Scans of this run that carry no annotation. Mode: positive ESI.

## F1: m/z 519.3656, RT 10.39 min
127.1103 (5), 243.1618 (6), 264.2690 (8), 271.1884 (12), 353.2671 (9), 375.2482 (9), 409.3343 (14), 410.3353 (6), 431.3141 (8), 519.3670 (100)

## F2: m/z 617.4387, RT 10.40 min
319.2242 (24), 393.9711 (16), 455.9859 (16), 475.9951 (15), 477.9913 (32), 479.3693 (13), 529.3844 (11), 540.0071 (71), 558.0166 (22), 617.4406 (100)

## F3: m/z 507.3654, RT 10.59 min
243.1577 (30), 244.1626 (9), 265.1349 (9), 285.2055 (5), 369.3007 (9), 397.3336 (12), 419.3086 (12), 420.3141 (5), 505.4545 (5), 507.3669 (100)

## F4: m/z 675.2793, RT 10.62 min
125.0002 (4), 184.0720 (100), 185.0755 (7), 507.3647 (26), 508.3654 (11), 575.5018 (6), 576.5004 (3), 673.5020 (3)

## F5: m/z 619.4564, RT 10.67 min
321.2383 (15), 327.2531 (8), 393.9695 (9), 455.9894 (10), 475.9935 (11), 477.9889 (19), 531.4028 (13), 540.0060 (62), 558.0157 (21), 619.4549 (100)

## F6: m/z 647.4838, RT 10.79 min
148.0611 (3), 319.2227 (20), 320.2288 (3), 327.2528 (7), 445.2922 (3), 529.3817 (3), 557.4180 (8), 645.4711 (100), 647.4830 (37)

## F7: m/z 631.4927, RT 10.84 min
86.0955 (12), 132.1007 (53), 293.2029 (7), 349.2349 (8), 355.2873 (4), 411.3481 (16), 412.3501 (4), 629.4716 (12), 631.4891 (100)

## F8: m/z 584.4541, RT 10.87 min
99.0795 (16), 135.1154 (9), 243.1579 (100), 244.1603 (19), 297.2032 (27), 355.2794 (13), 409.3322 (41), 410.3347 (14), 437.3635 (58), 438.3661 (22)

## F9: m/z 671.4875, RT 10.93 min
118.0844 (10), 184.0699 (11), 319.2269 (15), 355.2838 (11), 533.4163 (19), 534.4198 (7), 575.5020 (10), 583.4365 (7), 669.4746 (9), 671.4853 (100)

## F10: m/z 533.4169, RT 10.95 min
271.1895 (22), 281.2949 (16), 282.2790 (34), 313.2337 (16), 355.2834 (23), 369.2981 (34), 397.3304 (17), 425.3653 (33), 426.7956 (17), 533.4188 (100)

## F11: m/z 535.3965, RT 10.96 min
271.1880 (12), 282.2766 (31), 283.2797 (4), 299.3042 (8), 369.2945 (5), 397.3312 (6), 425.3622 (12), 426.3569 (5), 533.4193 (13), 535.3983 (100)

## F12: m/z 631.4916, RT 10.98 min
81.0682 (7), 257.2073 (6), 313.2717 (11), 319.2233 (19), 321.2384 (6), 355.2879 (8), 375.2484 (12), 467.4107 (36), 468.4114 (13), 631.4937 (100)

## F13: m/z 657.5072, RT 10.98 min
80.9488 (6), 82.9435 (3), 319.2218 (6), 339.2820 (4), 465.3917 (8), 467.4101 (3), 599.4255 (18), 600.4316 (4), 657.5062 (100)

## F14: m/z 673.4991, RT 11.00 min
184.0718 (5), 317.2080 (17), 318.2101 (6), 319.2242 (5), 355.2832 (6), 443.2779 (6), 583.4365 (8), 585.4507 (5), 671.4863 (100), 673.5014 (57)

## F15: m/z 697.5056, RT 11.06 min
317.2043 (8), 318.2083 (7), 443.2798 (12), 535.3984 (13), 573.4874 (18), 574.4940 (8), 575.4993 (20), 609.4506 (8), 694.5305 (9), 697.5032 (100)

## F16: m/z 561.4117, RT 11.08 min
257.1743 (13), 282.2773 (6), 297.2046 (6), 310.3119 (6), 451.3779 (9), 473.3641 (8), 559.3845 (5), 559.4315 (7), 559.5193 (20), 561.4135 (100)

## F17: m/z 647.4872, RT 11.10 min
293.2078 (9), 321.2386 (13), 327.2529 (7), 355.2838 (5), 419.2750 (3), 447.3077 (7), 559.4341 (10), 560.4354 (4), 645.4732 (5), 647.4875 (100)

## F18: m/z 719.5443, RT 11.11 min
148.9961 (13), 317.2072 (7), 337.2345 (14), 407.3119 (5), 575.5076 (5), 595.4706 (5), 649.5068 (6), 716.5238 (6), 717.5304 (12), 719.5441 (100)

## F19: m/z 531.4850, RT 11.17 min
531.3926 (8), 531.4847 (100)

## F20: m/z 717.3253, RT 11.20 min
195.0861 (6), 299.2213 (4), 327.2546 (3), 383.3127 (5), 411.3504 (8), 433.3247 (5), 549.4142 (100), 550.4165 (40), 551.4173 (7), 715.5146 (10)

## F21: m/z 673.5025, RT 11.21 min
184.0714 (4), 265.1752 (4), 293.2082 (4), 319.2242 (12), 355.2853 (6), 391.2454 (3), 445.2934 (5), 585.4482 (8), 671.4880 (6), 673.5017 (100)

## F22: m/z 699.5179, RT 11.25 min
173.0758 (12), 293.2106 (11), 407.3209 (7), 419.2741 (7), 573.4885 (8), 575.5046 (13), 577.5172 (10), 611.4677 (8), 697.5062 (7), 699.5175 (100)

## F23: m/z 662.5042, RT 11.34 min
279.1944 (15), 293.2076 (12), 321.2375 (13), 383.3212 (10), 405.2564 (12), 573.4493 (29), 601.4523 (13), 659.5217 (64), 660.5272 (40), 662.5062 (100)

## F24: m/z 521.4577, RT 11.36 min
264.2683 (100), 265.2700 (30), 282.2817 (19)

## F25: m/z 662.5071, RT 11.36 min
293.2067 (31), 307.2223 (11), 369.2984 (11), 419.2773 (16), 573.4523 (23), 574.4537 (11), 601.4417 (11), 659.5228 (43), 660.5269 (22), 662.5072 (100)

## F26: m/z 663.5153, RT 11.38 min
279.1950 (4), 293.2076 (17), 369.3013 (6), 419.2776 (5), 573.4489 (10), 575.4658 (4), 660.5234 (4), 661.5038 (100), 663.5153 (47)

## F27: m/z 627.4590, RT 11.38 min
325.2404 (5), 327.2535 (13), 349.2351 (5), 433.3329 (9), 455.3145 (6), 489.3932 (8), 490.3932 (6), 511.3825 (9), 624.0341 (12), 627.4617 (100)

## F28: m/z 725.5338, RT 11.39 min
148.9955 (7), 319.2221 (15), 320.2261 (7), 407.3174 (7), 445.2912 (12), 637.4805 (7), 638.4837 (4), 722.5600 (4), 723.5010 (6), 725.5331 (100)

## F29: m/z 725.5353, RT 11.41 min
148.9954 (16), 319.2245 (25), 445.2919 (9), 561.4498 (8), 587.4656 (8), 597.4863 (9), 637.4831 (11), 722.5681 (7), 723.4957 (10), 725.5331 (100)

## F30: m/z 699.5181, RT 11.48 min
317.2079 (18), 318.2117 (5), 319.2252 (2), 383.3150 (7), 443.2766 (9), 445.2898 (2), 563.4284 (2), 611.4651 (7), 612.4691 (3), 699.5187 (100)

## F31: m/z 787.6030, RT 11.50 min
184.0722 (10), 187.0352 (100), 188.0377 (8), 205.0462 (5), 623.5508 (18), 624.5564 (7), 787.5988 (59)

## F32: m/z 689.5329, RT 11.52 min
309.2021 (6), 319.2216 (12), 321.2370 (5), 369.3029 (4), 445.2915 (5), 563.4313 (5), 599.4642 (9), 686.4378 (6), 687.5189 (100), 689.5334 (84)

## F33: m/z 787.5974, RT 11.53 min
132.1010 (3), 184.0719 (15), 187.0346 (100), 188.0385 (13), 205.0462 (7), 623.5546 (13), 624.5621 (5), 787.6026 (68)

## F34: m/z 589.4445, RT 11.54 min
141.1281 (4), 285.2076 (7), 299.2237 (5), 307.1874 (4), 479.4120 (12), 480.4127 (6), 501.3971 (8), 587.4637 (4), 587.5466 (16), 589.4452 (100)

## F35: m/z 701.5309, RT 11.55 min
289.1771 (5), 293.2089 (4), 317.2071 (10), 321.2422 (7), 563.4316 (5), 575.5035 (6), 611.4669 (6), 613.4745 (4), 699.5186 (94), 701.5347 (100)

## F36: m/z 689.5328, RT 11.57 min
287.2061 (4), 319.2221 (7), 335.2540 (4), 355.2840 (6), 369.2999 (4), 599.4626 (5), 601.4814 (7), 686.4396 (6), 687.5170 (69), 689.5344 (100)

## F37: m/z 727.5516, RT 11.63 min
148.9959 (8), 293.2075 (9), 321.2381 (4), 447.3109 (7), 611.4629 (4), 639.4987 (3), 685.4409 (5), 724.5074 (4), 725.5317 (20), 727.5489 (100)

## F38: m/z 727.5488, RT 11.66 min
148.9953 (3), 317.2077 (3), 321.2398 (13), 447.3073 (8), 577.4469 (5), 578.4455 (2), 611.4665 (2), 639.4999 (6), 725.5320 (17), 727.5479 (100)

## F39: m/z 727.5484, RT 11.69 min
148.9979 (6), 321.2433 (7), 409.3313 (5), 443.2750 (5), 447.3111 (7), 577.4458 (14), 578.4485 (7), 639.4951 (6), 725.5344 (44), 727.5480 (100)

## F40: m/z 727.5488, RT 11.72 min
173.0764 (10), 319.2259 (8), 321.2397 (5), 577.4461 (16), 578.4523 (6), 639.4959 (8), 685.4373 (15), 686.4435 (6), 725.5320 (23), 727.5482 (100)

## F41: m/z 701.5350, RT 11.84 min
319.2237 (18), 320.2263 (3), 321.2393 (5), 383.3155 (9), 445.2939 (8), 575.5068 (4), 613.4835 (9), 614.4841 (4), 615.4968 (4), 701.5350 (100)

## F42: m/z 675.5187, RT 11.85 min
293.2101 (11), 383.3154 (10), 405.2958 (3), 419.2792 (6), 421.2919 (3), 587.4658 (6), 588.4749 (3), 589.4751 (3), 604.4618 (4), 675.5187 (100)

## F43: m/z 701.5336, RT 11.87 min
293.2083 (7), 319.2254 (9), 383.3183 (7), 409.3297 (4), 445.2934 (4), 575.5061 (4), 613.4829 (8), 615.4955 (4), 630.4771 (4), 701.5339 (100)

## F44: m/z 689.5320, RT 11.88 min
293.2044 (3), 307.2237 (5), 321.2439 (5), 335.2564 (3), 397.3395 (3), 601.4809 (10), 629.4801 (5), 686.4381 (14), 687.4374 (3), 689.5329 (100)

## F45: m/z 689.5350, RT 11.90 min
279.1886 (4), 293.2065 (6), 321.2410 (4), 335.2591 (4), 369.2977 (3), 601.4791 (6), 629.4736 (4), 686.4364 (12), 687.4406 (4), 689.5339 (100)

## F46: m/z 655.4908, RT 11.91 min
353.2714 (6), 355.2811 (5), 375.2525 (3), 407.3136 (6), 429.2959 (4), 433.3253 (3), 545.4561 (4), 589.4798 (26), 590.4843 (6), 655.4926 (100)

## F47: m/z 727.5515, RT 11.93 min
317.2085 (7), 319.2253 (11), 321.2416 (5), 409.3304 (7), 589.4850 (4), 639.4954 (4), 641.5156 (5), 656.4955 (4), 685.4382 (11), 727.5507 (100)

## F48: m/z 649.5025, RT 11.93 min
155.0667 (11), 327.2529 (4), 393.2627 (8), 421.2946 (4), 495.4436 (19), 496.4416 (7), 517.4269 (10), 518.4260 (7), 647.4860 (6), 649.5017 (100)

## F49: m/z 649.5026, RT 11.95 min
299.2163 (6), 327.2557 (7), 355.2854 (6), 393.2551 (7), 421.2935 (6), 495.4409 (29), 496.4377 (7), 517.4247 (17), 647.4875 (13), 649.5030 (100)

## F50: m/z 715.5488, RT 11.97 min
307.2225 (4), 319.2219 (6), 321.2397 (4), 473.3261 (3), 563.4637 (3), 599.4691 (5), 627.4879 (5), 712.4781 (4), 713.5308 (10), 715.5486 (100)

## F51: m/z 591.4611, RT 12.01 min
299.2222 (4), 310.3090 (10), 327.2522 (8), 349.2352 (4), 397.3326 (9), 453.4000 (7), 481.4262 (7), 503.4077 (4), 589.4794 (18), 591.4612 (100)

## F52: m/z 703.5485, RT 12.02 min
263.1618 (3), 319.2227 (5), 321.2379 (12), 322.2432 (4), 547.4720 (3), 559.4296 (4), 569.4500 (4), 575.5061 (3), 701.5341 (57), 703.5487 (100)

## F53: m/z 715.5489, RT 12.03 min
281.1726 (4), 309.1941 (3), 319.2216 (12), 321.2400 (4), 397.3318 (5), 445.2934 (3), 627.5028 (3), 628.5057 (4), 649.5017 (3), 715.5506 (100)

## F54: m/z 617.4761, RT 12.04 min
313.2409 (5), 353.2690 (4), 477.9882 (6), 479.4100 (4), 540.0069 (9), 615.4971 (21), 615.5772 (45), 617.4774 (100)

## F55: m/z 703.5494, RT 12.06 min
293.2073 (5), 321.2388 (12), 383.3153 (4), 411.3464 (3), 447.3083 (3), 475.3405 (6), 587.4637 (6), 588.4731 (4), 701.5341 (24), 703.5495 (100)

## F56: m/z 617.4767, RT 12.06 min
375.2513 (6), 475.9958 (6), 477.9855 (10), 507.4400 (7), 540.0072 (17), 558.0179 (5), 615.4947 (39), 615.5774 (44), 617.4774 (100)

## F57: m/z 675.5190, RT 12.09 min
127.0347 (4), 381.2978 (4), 393.2597 (6), 447.3000 (5), 549.4916 (10), 550.4915 (6), 571.4658 (10), 572.4728 (5), 615.4906 (4), 675.5193 (100)

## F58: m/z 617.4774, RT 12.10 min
409.3245 (4), 477.9863 (4), 507.4392 (4), 540.0014 (9), 558.0208 (5), 615.4979 (19), 615.5753 (16), 617.4755 (100)

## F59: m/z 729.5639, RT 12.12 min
293.2067 (7), 319.2241 (3), 321.2380 (3), 437.3653 (3), 447.3077 (5), 591.4599 (6), 613.4810 (6), 685.4307 (5), 727.5474 (21), 729.5658 (100)

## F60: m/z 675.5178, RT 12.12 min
293.2070 (6), 419.2795 (6), 447.3071 (5), 549.4861 (12), 550.4937 (6), 571.4644 (8), 572.4739 (5), 604.5045 (6), 673.5154 (6), 675.5189 (100)

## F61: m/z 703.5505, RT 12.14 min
293.2078 (5), 321.2395 (13), 322.2424 (3), 383.3141 (3), 447.3080 (8), 448.3114 (3), 587.4649 (3), 615.4970 (6), 616.5020 (3), 703.5500 (100)

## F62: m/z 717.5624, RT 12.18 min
309.2036 (8), 335.2523 (5), 384.3199 (3), 397.3334 (4), 461.3256 (6), 578.4855 (6), 629.5121 (5), 630.5181 (3), 715.5477 (31), 717.5647 (100)

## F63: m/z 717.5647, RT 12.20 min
333.2364 (2), 335.2569 (8), 336.2560 (3), 383.3128 (4), 461.3223 (6), 578.4841 (3), 629.5132 (6), 630.5228 (3), 715.5526 (24), 717.5639 (100)

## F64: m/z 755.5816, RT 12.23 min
317.2065 (3), 319.2245 (9), 437.3624 (4), 473.3210 (4), 475.3396 (3), 603.4889 (4), 617.4752 (3), 639.4930 (5), 753.5657 (18), 755.5818 (100)

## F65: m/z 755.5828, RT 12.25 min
319.2247 (11), 320.2253 (2), 437.3623 (2), 473.3261 (10), 474.3220 (3), 605.4747 (2), 639.4952 (5), 640.5056 (3), 753.5627 (6), 755.5819 (100)

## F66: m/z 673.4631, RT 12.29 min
355.2832 (5), 377.2651 (4), 383.3166 (6), 411.3479 (11), 433.3268 (5), 439.3757 (4), 605.4749 (100), 606.4805 (37), 607.4827 (7), 670.5146 (9)

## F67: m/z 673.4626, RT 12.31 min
327.2505 (7), 355.2869 (7), 378.2658 (5), 383.3148 (5), 411.3470 (11), 605.4761 (100), 606.4799 (54), 607.4865 (7), 670.5112 (7), 671.5048 (7)

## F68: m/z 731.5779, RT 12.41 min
319.2230 (16), 321.2371 (6), 411.3464 (5), 437.3582 (4), 445.2912 (5), 449.3182 (3), 641.5263 (3), 729.5646 (100), 731.5798 (96)

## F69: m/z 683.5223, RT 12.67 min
383.3161 (11), 384.3140 (2), 405.2967 (12), 406.3015 (5), 427.2815 (5), 428.2806 (3), 573.4891 (11), 574.4945 (4), 595.4692 (6), 683.5240 (100)

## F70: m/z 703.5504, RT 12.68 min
155.0678 (5), 421.2927 (8), 549.4929 (9), 571.4697 (11), 572.4718 (4), 575.5107 (5), 599.4990 (9), 600.5059 (7), 701.5367 (23), 703.5505 (100)

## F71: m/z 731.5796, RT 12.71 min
293.2067 (3), 321.2411 (11), 322.2437 (3), 411.3441 (4), 475.3423 (4), 476.3455 (3), 531.4111 (4), 587.4660 (3), 729.5659 (20), 731.5822 (100)

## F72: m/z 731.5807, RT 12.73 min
293.2086 (3), 321.2396 (12), 322.2468 (3), 411.3477 (5), 475.3361 (5), 476.3506 (2), 503.3692 (3), 616.5007 (3), 729.5669 (21), 731.5818 (100)

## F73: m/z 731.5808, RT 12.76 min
293.2077 (5), 321.2388 (15), 322.2432 (2), 411.3467 (4), 475.3377 (7), 476.3423 (2), 575.4980 (2), 615.4952 (6), 729.5648 (15), 731.5811 (100)

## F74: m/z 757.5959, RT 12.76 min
293.2058 (3), 321.2361 (9), 437.3561 (2), 473.3227 (2), 475.3361 (7), 476.3395 (3), 613.4860 (2), 641.5182 (4), 755.5848 (12), 757.5975 (100)

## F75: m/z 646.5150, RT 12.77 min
381.2931 (11), 535.4710 (26), 557.4602 (9), 643.5279 (36), 644.5334 (17), 646.5098 (100)

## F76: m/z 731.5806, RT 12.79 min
293.2087 (8), 321.2390 (10), 322.2437 (3), 411.3471 (3), 475.3377 (7), 476.3375 (2), 587.4642 (2), 615.4981 (5), 729.5665 (8), 731.5807 (100)

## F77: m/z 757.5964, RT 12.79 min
293.2077 (4), 321.2383 (11), 437.3621 (3), 475.3403 (8), 476.3415 (3), 619.4968 (3), 641.5153 (6), 642.5182 (3), 755.5817 (12), 757.5975 (100)

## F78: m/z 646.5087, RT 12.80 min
341.2681 (16), 369.3000 (14), 535.4772 (19), 643.4759 (15), 643.5350 (55), 644.5321 (19), 646.5114 (100)

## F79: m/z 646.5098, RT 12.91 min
341.2703 (12), 355.2813 (12), 395.3121 (16), 535.4756 (25), 536.4789 (18), 557.4644 (11), 563.4955 (10), 646.5091 (100)

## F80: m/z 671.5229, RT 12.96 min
369.3011 (10), 391.2809 (6), 407.3157 (13), 429.2940 (7), 561.4881 (12), 562.4904 (6), 583.4671 (5), 584.4790 (4), 605.5106 (7), 671.5233 (100)

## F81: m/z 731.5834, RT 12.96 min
265.1784 (3), 293.2112 (3), 321.2383 (11), 323.2564 (5), 411.3459 (6), 449.3159 (3), 475.3373 (4), 615.4950 (6), 729.5662 (10), 731.5802 (100)

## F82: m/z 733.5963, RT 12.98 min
321.2398 (14), 323.2576 (4), 411.3493 (6), 475.3397 (6), 615.4979 (5), 731.5804 (97), 733.5952 (100)

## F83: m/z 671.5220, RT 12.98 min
369.2958 (11), 407.3177 (6), 429.2941 (5), 561.4911 (7), 562.4982 (4), 583.4769 (5), 584.4712 (5), 605.5149 (18), 606.5065 (9), 671.5223 (100)

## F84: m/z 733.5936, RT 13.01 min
321.2383 (11), 323.2532 (5), 411.3470 (6), 433.3300 (3), 439.3769 (3), 475.3414 (4), 615.4958 (5), 617.5096 (4), 731.5815 (80), 733.5942 (100)

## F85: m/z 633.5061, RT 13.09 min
155.1422 (5), 355.2814 (7), 383.3202 (11), 384.3147 (5), 411.3466 (7), 439.3807 (14), 440.3793 (5), 467.4084 (6), 631.5252 (5), 633.5091 (100)

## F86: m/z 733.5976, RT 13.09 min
321.2391 (4), 323.2495 (4), 411.3459 (6), 437.3607 (4), 439.3772 (4), 477.3525 (4), 617.5150 (6), 645.5471 (4), 731.5794 (32), 733.5972 (100)

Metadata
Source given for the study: food metagenome
Mass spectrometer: maXis
Material: Parmiggiano Reggiano DOP
Method: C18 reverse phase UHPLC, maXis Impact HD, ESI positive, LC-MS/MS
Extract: ethanol-water (19:1)
Title: GFOP - Food - Italy - Italy plate1
